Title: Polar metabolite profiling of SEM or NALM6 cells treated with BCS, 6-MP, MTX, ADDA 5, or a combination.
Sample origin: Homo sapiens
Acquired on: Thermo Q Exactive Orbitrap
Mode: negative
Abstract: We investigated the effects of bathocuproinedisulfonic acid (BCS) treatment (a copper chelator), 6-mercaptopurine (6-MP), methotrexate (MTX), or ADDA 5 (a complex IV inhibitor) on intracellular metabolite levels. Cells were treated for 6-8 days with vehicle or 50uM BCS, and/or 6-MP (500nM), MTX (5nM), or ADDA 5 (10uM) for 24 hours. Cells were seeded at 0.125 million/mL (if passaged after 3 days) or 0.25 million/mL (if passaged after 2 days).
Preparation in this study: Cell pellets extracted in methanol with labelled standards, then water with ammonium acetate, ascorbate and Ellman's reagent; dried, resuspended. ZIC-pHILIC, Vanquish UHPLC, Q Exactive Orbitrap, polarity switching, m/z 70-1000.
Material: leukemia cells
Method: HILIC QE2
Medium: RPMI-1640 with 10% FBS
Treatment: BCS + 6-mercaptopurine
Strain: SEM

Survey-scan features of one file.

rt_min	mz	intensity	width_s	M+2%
8.21	219.051	4.3e5	9	-
8.21	229.959	3.8e5	10	-
8.21	349.014	3.7e5	6	-
8.21	153.032	3.4e5	7	-
8.21	305.024	3.4e5	12	-
8.21	366.971	3.1e5	18	-
8.21	166.055	2.9e5	6	-
8.21	143.109	2.9e5	6	-
8.21	377.035	2.8e5	10	-
8.21	276.987	2.7e5	7	-
8.21	247.063	2.5e5	6	-
8.21	189.022	2.4e5	6	-
8.21	113.026	2.3e5	6	-
8.24	260.992	5.6e5	3	-
8.24	102.976	3.4e5	6	-
8.26	99.009	1.1e6	6	-
8.26	246.062	6.5e5	3	-
8.26	163.081	6.3e5	9	-
8.26	103.007	5.3e5	13	-
8.26	181.073	4.7e5	15	-
8.26	371.029	4.7e5	6	-
8.26	293.069	4.5e5	7	-
8.26	345.075	4.0e5	9	-
8.26	103.032	3.3e5	9	-
8.26	98.025	3.1e5	13	-
8.26	165.097	2.5e5	6	-
8.26	112.989	2.4e5	9	-
8.26	431.058	2.1e5	4	-
8.26	250.984	2.1e5	10	-
8.28	169.993	2.4e6	6	-
8.28	229.987	1.7e6	3	-
8.28	350.975	1.6e6	3	-
8.28	117.021	1.3e6	6	-
8.28	181.993	8.5e5	18	-
8.28	122.992	8.2e5	6	-
8.28	110.992	7.5e5	6	-
8.28	341.975	7.3e5	14	-
8.28	307.989	6.0e5	11	13
8.28	135.073	5.0e5	4	-
8.28	106.997	4.9e5	13	-
8.28	275.013	4.2e5	8	-
8.28	167.006	4.2e5	12	-
8.28	273.976	3.4e5	3	-
8.28	362.994	2.7e5	9	-
8.28	274.000	2.6e5	7	-
8.28	303.975	2.2e5	3	-
8.28	426.937	2.1e5	12	-
8.28	261.980	1.9e5	4	-
8.31	263.058	2.8e6	12	-
8.31	341.019	2.5e6	10	-
8.31	104.007	2.5e6	16	-
8.31	339.074	2.0e6	10	-
8.31	135.026	1.8e6	6	-
8.31	329.073	9.4e5	8	-
8.31	135.024	8.5e5	10	-
8.31	487.040	8.2e5	7	-
8.31	335.017	7.6e5	19	-
8.31	338.078	6.6e5	6	-
8.31	103.001	5.9e5	10	-
8.31	103.008	5.4e5	13	-
8.31	351.055	3.9e5	10	-
8.31	343.034	3.4e5	7	-
8.31	275.002	2.9e5	15	-
8.31	394.009	2.2e5	9	-
8.31	391.001	2.0e5	10	-
8.31	189.053	2.0e5	12	-
8.31	242.177	2.0e5	14	-
8.33	321.046	1.0e6	15	-
8.33	459.045	6.1e5	6	-
8.33	262.062	5.8e5	10	-
8.33	418.996	3.1e5	13	-
8.33	351.003	2.6e5	11	-
8.33	89.024	2.1e6	16	-
8.33	316.991	2.0e6	10	9
8.33	349.039	1.6e6	9	-
8.33	313.023	1.6e6	8	-
8.33	212.076	1.1e6	19	-
8.33	71.014	1.0e6	7	-
8.33	124.000	7.4e5	19	-
8.33	105.009	7.0e5	18	-
8.33	295.013	6.0e5	7	-
8.33	293.050	4.5e5	11	-
8.33	102.977	3.7e5	10	-
8.33	151.995	3.4e5	9	-
8.33	143.109	2.7e5	7	-
8.33	125.026	2.4e5	6	-
8.36	117.021	2.1e6	7	-
8.36	99.009	1.2e6	6	-
8.36	299.062	7.5e5	9	-
8.36	157.124	3.7e5	15	-
8.36	101.005	3.4e5	6	-
8.36	185.970	3.4e5	16	-
8.36	428.095	3.2e5	16	-
8.36	264.061	2.9e5	12	-
8.36	91.022	2.9e5	18	-
8.36	273.073	2.6e5	8	-
8.36	247.027	2.5e5	16	-
8.36	318.083	2.4e5	9	-
8.36	198.987	2.0e5	6	-
8.38	87.009	2.4e6	10	-
